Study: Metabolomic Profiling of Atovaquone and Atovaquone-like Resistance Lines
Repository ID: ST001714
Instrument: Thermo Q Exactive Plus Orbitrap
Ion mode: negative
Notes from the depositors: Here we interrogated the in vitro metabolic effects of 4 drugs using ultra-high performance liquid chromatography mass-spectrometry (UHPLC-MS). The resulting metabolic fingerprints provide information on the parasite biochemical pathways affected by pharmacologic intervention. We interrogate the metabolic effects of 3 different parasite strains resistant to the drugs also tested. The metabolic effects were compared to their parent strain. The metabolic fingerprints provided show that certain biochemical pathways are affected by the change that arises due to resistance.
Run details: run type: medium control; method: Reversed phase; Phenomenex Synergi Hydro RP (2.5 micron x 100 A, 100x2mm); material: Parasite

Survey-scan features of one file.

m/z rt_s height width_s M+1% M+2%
361.227 1170 9.1e4 11 - -
373.226 1170 8.5e4 8 - -
491.347 1170 8.4e4 8 - -
514.371 1171 9.9e4 6 - -
257.176 1171 9.4e4 6 - -
252.161 1171 2.5e5 7 17 -
515.368 1171 1.9e5 7 27 -
609.522 1171 1.1e5 6 38 -
432.331 1172 4.5e5 6 19 -
377.294 1172 1.3e5 8 - -
653.621 1172 1.2e5 5 37 -
463.337 1172 1.1e5 6 - -
422.295 1172 1.0e5 6 - -
270.207 1173 5.7e5 10 17 -
349.227 1173 4.0e5 6 12 32
277.145 1173 3.4e5 6 17 -
387.328 1173 3.4e5 6 - -
408.310 1173 3.3e5 6 24 -
314.939 1173 2.5e5 5 - -
316.936 1173 2.2e5 6 14 34
431.335 1173 2.1e5 6 17 41
439.354 1173 1.6e5 9 25 -
350.897 1173 1.2e5 5 - -
328.249 1173 1.1e5 8 - -
336.899 1173 9.0e4 7 - -
348.900 1173 8.4e4 5 - -
543.363 1173 8.3e4 6 - -
334.902 1173 1.8e5 7 - -
332.905 1173 1.3e5 7 - -
314.234 1174 1.9e5 7 17 -
421.271 1174 1.8e5 11 30 -
350.234 1174 1.5e5 51 22 -
487.300 1174 1.3e5 5 19 -
250.181 1174 8.6e4 7 - -
418.967 1176 1.6e5 6 - -
341.245 1176 5.5e5 7 21 -
317.200 1176 3.3e5 6 16 32
412.271 1176 1.4e5 32 29 -
401.258 1177 3.4e5 7 24 34
279.244 1177 1.8e5 5 17 -
409.307 1177 1.7e5 7 22 -
365.281 1177 1.4e5 7 23 -
388.226 1177 9.3e4 16 27 35
427.354 1177 8.2e4 20 - -
430.365 1179 6.3e5 6 25 -
370.216 1179 2.8e5 6 25 32
256.228 1179 2.2e5 6 16 -
292.205 1179 2.1e5 5 17 26
368.244 1179 2.1e5 35 - -
337.250 1179 1.7e5 9 21 -
370.344 1179 1.0e5 6 - -
406.321 1179 9.7e4 7 - -
309.255 1180 8.7e4 7 - -
565.422 1181 5.1e5 7 33 -
358.260 1181 3.6e5 6 19 -
487.412 1181 3.1e5 4 27 -
601.527 1181 2.7e5 4 34 -
313.250 1181 1.5e5 7 - -
512.407 1181 1.5e5 5 31 -
252.197 1181 1.4e5 12 - -
511.375 1181 1.4e5 8 26 -
424.307 1181 1.3e5 4 - -
369.312 1181 1.2e5 6 - -
529.386 1181 1.1e5 6 28 -
514.422 1181 1.0e5 8 - -
480.417 1181 1.0e5 8 - -
387.287 1181 9.7e4 20 - -
501.391 1181 8.8e4 6 - -
596.465 1181 8.8e4 6 - -
557.490 1181 8.2e4 5 - -
291.197 1182 3.6e5 6 11 54
389.302 1182 2.7e5 6 23 -
326.164 1182 2.3e5 5 - -
586.480 1182 2.0e5 5 35 -
529.422 1182 1.7e5 4 26 32
288.135 1182 1.7e5 5 - -
459.344 1182 1.6e5 5 24 -
350.216 1182 1.6e5 6 - -
334.208 1182 1.5e5 6 - -
497.396 1182 1.1e5 6 29 -
568.433 1182 9.4e4 6 - -
479.311 1182 8.9e4 8 - -
736.508 1182 8.1e4 4 - -
565.470 1182 1.9e5 5 32 -
531.401 1182 1.6e5 5 26 -
349.220 1182 9.0e4 6 - -
513.391 1183 4.2e5 6 28 -
360.239 1183 3.7e5 7 18 -
391.274 1183 3.5e5 15 20 34
515.406 1183 3.3e5 6 26 -
394.308 1183 3.3e5 11 - -
370.263 1183 2.8e5 8 17 41
396.276 1183 2.7e5 11 21 -
582.449 1183 2.5e5 6 31 -
352.250 1183 2.4e5 16 19 -
572.501 1183 2.1e5 5 37 -
279.208 1183 2.1e5 9 18 -
484.412 1183 2.0e5 6 29 -
584.465 1183 2.0e5 6 36 -
321.218 1183 2.0e5 5 - -
530.417 1183 1.7e5 5 31 -
567.438 1183 1.6e5 6 23 -
257.166 1183 1.6e5 5 - -
499.375 1183 1.6e5 6 30 -
320.223 1183 1.6e5 10 - -
583.433 1183 1.4e5 6 28 -
445.200 1183 1.2e5 5 - -
372.231 1183 1.0e5 8 - -
598.480 1183 8.8e4 6 - -
526.422 1183 8.7e4 6 - -
570.449 1183 8.2e4 5 - -
600.459 1183 8.2e4 6 41 -
555.438 1184 2.1e5 5 32 -
359.255 1184 3.5e5 8 20 -
438.359 1184 2.0e5 8 29 -
535.373 1184 1.7e5 5 24 -
634.480 1185 9.0e4 7 39 -
453.370 1185 8.4e4 8 - -
638.512 1185 8.2e4 6 41 -
388.232 1186 4.2e5 7 - -
415.354 1186 2.3e5 8 24 -
387.236 1186 1.9e5 7 16 -
364.211 1186 1.9e5 6 20 -
308.223 1186 2.4e5 8 19 -
355.260 1186 2.0e5 12 20 -
427.318 1186 1.9e5 11 24 -
554.417 1186 8.5e4 5 - -
359.211 1187 1.9e5 6 19 31
403.273 1187 1.7e5 10 27 32
283.239 1187 1.5e5 7 - -
405.253 1187 1.5e5 25 21 32
443.965 1187 1.4e5 6 - -
606.449 1187 9.9e4 5 37 -
437.302 1187 1.2e5 40 30 -
546.428 1188 3.9e5 5 35 -
323.234 1188 3.4e5 7 20 -
383.255 1188 3.3e5 8 21 -
494.396 1188 2.0e5 6 31 -
291.160 1188 1.2e5 10 - -
460.332 1189 2.2e5 7 24 28
332.244 1189 1.8e5 8 19 -
527.433 1189 3.8e5 4 37 -
556.306 1189 9.1e4 7 33 -
484.376 1190 2.5e5 7 28 -
490.365 1190 2.1e5 7 37 -
441.297 1190 1.6e5 7 25 -
356.281 1190 1.2e5 7 - -
469.438 1190 5.4e5 20 29 -
457.401 1190 1.9e5 21 29 -
439.318 1190 1.2e5 24 26 -
286.202 1190 1.0e5 9 - -
635.549 1191 4.0e5 5 38 -
477.352 1192 4.4e5 8 21 -
264.164 1192 3.4e5 6 12 -
453.332 1192 1.4e5 14 27 -
801.210 1192 1.1e5 5 35 74
254.249 1192 8.6e4 8 - -
516.926 1192 8.5e4 5 - -
462.854 1193 5.7e5 6 8 -
318.905 1193 4.1e5 6 - -
337.286 1193 3.4e5 7 21 -
560.825 1193 3.4e5 7 15 77
316.908 1193 2.9e5 6 - -
265.228 1193 2.9e5 6 17 -
297.218 1193 2.7e5 8 17 -
504.890 1193 2.4e5 5 - -
491.869 1193 2.2e5 6 - -
441.370 1193 2.1e5 7 28 -
476.356 1193 2.0e5 8 - -
320.902 1193 1.9e5 6 - -
427.282 1193 1.8e5 12 22 16
334.179 1193 1.8e5 7 18 -
493.866 1193 1.8e5 6 - -
506.887 1193 1.8e5 6 - -
558.828 1193 1.7e5 7 16 -
474.879 1193 1.6e5 5 - -
301.205 1193 1.4e5 5 - -
502.893 1193 1.3e5 5 - -
564.819 1193 1.2e5 6 - -
476.876 1193 1.1e5 6 - -
489.873 1193 1.1e5 6 - -
383.292 1193 8.9e4 28 - -
271.192 1193 8.7e4 6 - -
656.026 1193 8.6e4 6 - -
495.863 1193 8.1e4 6 - -
373.263 1193 2.3e5 6 27 36
318.184 1195 4.2e5 8 19 35
330.229 1195 3.4e5 7 18 -
328.213 1195 3.1e5 6 20 -
328.250 1195 1.7e5 10 20 -
654.543 1195 1.7e5 5 39 -
335.271 1195 1.6e5 11 24 -
395.255 1195 1.3e5 7 25 -
351.302 1195 8.9e4 7 - -
302.234 1195 4.1e5 10 16 -
250.145 1195 1.8e5 11 17 -
335.211 1196 5.8e5 8 19 33
358.260 1196 5.8e5 7 20 -
463.318 1196 1.5e5 8 28 -
334.216 1196 1.1e5 8 - -
